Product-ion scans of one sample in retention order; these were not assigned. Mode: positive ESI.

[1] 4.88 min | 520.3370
strong (>30%): 184.0533
medium (5-30%): 86.0666 104.0792 124.9745 185.0565 520.3362
weak (<5%): 502.3246

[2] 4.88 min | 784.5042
strong (>30%): 166.0644 228.0854 274.0937 292.1055 310.1167
medium (5-30%): 120.0547 229.0882 246.0967 256.0824 264.1087 275.0971 293.1082 311.1200 421.3398 439.3500
weak (<5%): 164.0493 167.0678 250.0921 257.0854

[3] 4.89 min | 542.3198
strong (>30%): 104.0791 483.2433
medium (5-30%): 86.0669 146.9589 337.2656 338.2671 380.3087 381.3127 484.2448 542.3186
weak (<5%): 205.9999 439.2133 457.2228 485.2519 539.4077

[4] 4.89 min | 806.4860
strong (>30%): 495.3022 806.4844
medium (5-30%): 331.1810 332.0999 496.3080
weak (<5%): 228.0846 313.2589 332.1820 333.1042 333.1929 337.2269 483.2360 497.3077 600.3936 788.4732

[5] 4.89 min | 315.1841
strong (>30%): 187.0919
medium (5-30%): 131.0609 145.0406 147.0575 149.0730 157.0427 171.0606 173.0759 188.0956 199.0917 213.1096 227.1265 315.1839
weak (<5%): 117.0438 129.0448 158.0458 159.0946 171.0944 175.0904 209.1147 215.1227 269.1766 271.1902

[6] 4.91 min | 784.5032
strong (>30%): 166.0648 228.0852 274.0936 292.1058 310.1166
medium (5-30%): 120.0547 229.0883 246.0985 250.0917 256.0826 264.1102 275.0974 293.1081 311.1190 421.3387 439.3501
weak (<5%): 164.0489 167.0684 257.0847

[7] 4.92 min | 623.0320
strong (>30%): 477.9853 540.0034 623.0311
medium (5-30%): 289.9311 331.9442 351.9507 393.9630 413.9701 415.9681 455.9814 457.9791 475.9901 541.0062 558.0156
weak (<5%): 287.9347

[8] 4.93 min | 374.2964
strong (>30%): 374.2968
medium (5-30%): 260.2230
weak (<5%): 146.0730 246.1335 260.1505 261.2270

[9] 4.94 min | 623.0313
strong (>30%): 477.9843 540.0036 623.0313
medium (5-30%): 289.9280 331.9445 351.9514 393.9626 413.9710 415.9655 455.9816 457.9754 475.9875 478.9839 541.0085 558.0121
weak (<5%): 290.9130

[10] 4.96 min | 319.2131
strong (>30%): 109.0722 317.1671 319.2109
medium (5-30%): 81.0397 95.0562 105.0428 107.0623 110.9488 117.0452 128.9607 133.0750 145.0823 147.0938 149.0735 150.0756 159.0928 163.0911 167.0136 175.0903 185.1155 189.1072 197.1145 198.1192 201.1103 215.1231 253.1787 271.1906 279.2197

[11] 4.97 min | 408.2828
strong (>30%): 260.2234 408.2826
medium (5-30%): 107.0217 261.2263
weak (<5%): 79.0241 103.0264 105.0422 131.0237 132.0256 280.1184 294.1366 391.2946

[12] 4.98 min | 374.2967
strong (>30%): 374.2953
medium (5-30%): 260.2240 317.1683 335.1787
weak (<5%): 97.0723 109.0732 123.0931 124.0934 132.0552 146.0727 235.1329 246.1324 260.1519 261.2306 262.1302 262.2346 336.1804 344.2469 353.1803 372.2113 372.2819

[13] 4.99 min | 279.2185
strong (>30%): 67.0221 81.0393 93.0406 95.0569
medium (5-30%): 65.0077 79.0231 82.0433 91.0251 96.0596 105.0422 107.0583 109.0735 117.0438 121.0751 123.0904 131.0611 133.0779 135.0553 135.0923 137.1084 145.0777 147.0930 149.1093 159.0934 173.1129 177.1088
weak (<5%): 83.0552 95.0197

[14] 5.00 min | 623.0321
strong (>30%): 540.0037 623.0325
medium (5-30%): 331.9416 351.9509 393.9632 413.9704 415.9666 455.9807 475.9890 477.9842 541.0084 558.0142
weak (<5%): 289.9295 395.9585 457.9766

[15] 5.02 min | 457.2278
strong (>30%): 337.2629
medium (5-30%): 81.0395 93.0419 95.0563 109.0724 120.9401 121.0756 133.0746 194.9823 317.1711 318.1704 335.1781 338.2662 353.1898 359.2481 457.2289
weak (<5%): 97.0366 105.0445 119.0564 123.0557 123.0907 135.0940 137.1077 161.1099 175.1260 249.1423 336.1736 341.1957

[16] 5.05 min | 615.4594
strong (>30%): 319.2132
medium (5-30%): 301.2016 320.2164

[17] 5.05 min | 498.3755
strong (>30%): 236.1330 498.3753
medium (5-30%): 154.9885 237.1357 337.2640 480.3648
weak (<5%): 144.0771 263.2229 338.2677 481.3667

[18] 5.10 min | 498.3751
strong (>30%): 236.1331 498.3751
medium (5-30%): 144.0780 237.1365 480.3644 481.3672

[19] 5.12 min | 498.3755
strong (>30%): 236.1333 498.3751
medium (5-30%): 237.1363 480.3640
weak (<5%): 144.0789 481.3677

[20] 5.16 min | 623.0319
strong (>30%): 540.0036 623.0327
medium (5-30%): 331.9422 351.9483 393.9628 413.9706 415.9659 455.9836 475.9883 477.9860 541.0052 558.0134
weak (<5%): 289.9328

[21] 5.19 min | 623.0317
strong (>30%): 540.0033 623.0325
medium (5-30%): 317.1968 331.1770 331.9455 351.9497 393.9640 413.9679 415.9650 455.9817 457.9799 475.9873 477.9849 541.0099 558.0139
weak (<5%): 289.9314 369.1853 478.9891

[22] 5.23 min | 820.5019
strong (>30%): 820.5024
medium (5-30%): 346.1168
weak (<5%): 202.0655 347.1192 349.2234 599.3908

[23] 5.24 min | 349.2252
strong (>30%): 349.2249
weak (<5%): 130.0605 132.0569 201.1090 207.0882 223.0751 320.2490

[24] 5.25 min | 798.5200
strong (>30%): 180.0817 228.0856 256.0822 306.1219 324.1332
medium (5-30%): 120.0549 206.0630 229.0886 246.0973 257.0853 264.1089 274.0939 288.1104 292.1055 307.1250 325.1365 421.3401
weak (<5%): 181.0850 289.1139 439.3514

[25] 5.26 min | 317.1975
strong (>30%): 317.1966
medium (5-30%): 95.0579 107.0614 109.0746 121.0759 173.0752
weak (<5%): 91.0250 119.0593 134.0761 187.0925 231.0788 237.0990 269.0858

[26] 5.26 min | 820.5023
strong (>30%): 820.5023
medium (5-30%): 346.1167
weak (<5%): 202.0660 347.1196 348.1218 349.2264 351.2394

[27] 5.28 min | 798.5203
strong (>30%): 180.0813 228.0849 306.1220 324.1332
medium (5-30%): 120.0548 229.0897 246.0950 256.0816 257.0841 264.1104 274.0966 288.1093 292.1038 307.1233 325.1355 340.1311 421.3332 439.3486
weak (<5%): 144.0402 181.0855 206.0644 289.1125 322.1199 326.1372 495.3351 683.4902 795.3520

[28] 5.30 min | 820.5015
strong (>30%): 349.2231 351.2420 818.4846 820.5013
medium (5-30%): 346.1158 350.2294 351.2028 817.4546
weak (<5%): 184.0530 337.1884 338.2982 345.1840 347.1183 352.2442 460.2697 491.2838 521.2732 595.3818 778.5765 817.5817 818.6030

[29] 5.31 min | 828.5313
strong (>30%): 258.0979 336.1340 354.1454
medium (5-30%): 150.0682 184.0525 208.0797 210.0946 211.0988 276.1099 286.0941 294.1218 304.1068 318.1221 322.1163 337.1374 355.1497
weak (<5%): 144.0410 193.0657 259.1019 351.2433 421.3394 439.3514

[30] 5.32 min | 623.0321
strong (>30%): 540.0040 623.0318
medium (5-30%): 289.9311 331.9441 393.9621 413.9687 415.9679 455.9817 457.9785 475.9886 477.9846 541.0079 558.0165
weak (<5%): 269.9240 291.9242 351.9531 353.9469 373.9553 478.9798

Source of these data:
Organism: Tricholoma mutabile
MS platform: impact HD
Setting: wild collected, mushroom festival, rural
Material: mushroom fruiting body tissue
Extract: methanol
Study: Mount Pisgah Mushrooms 2019 Samples
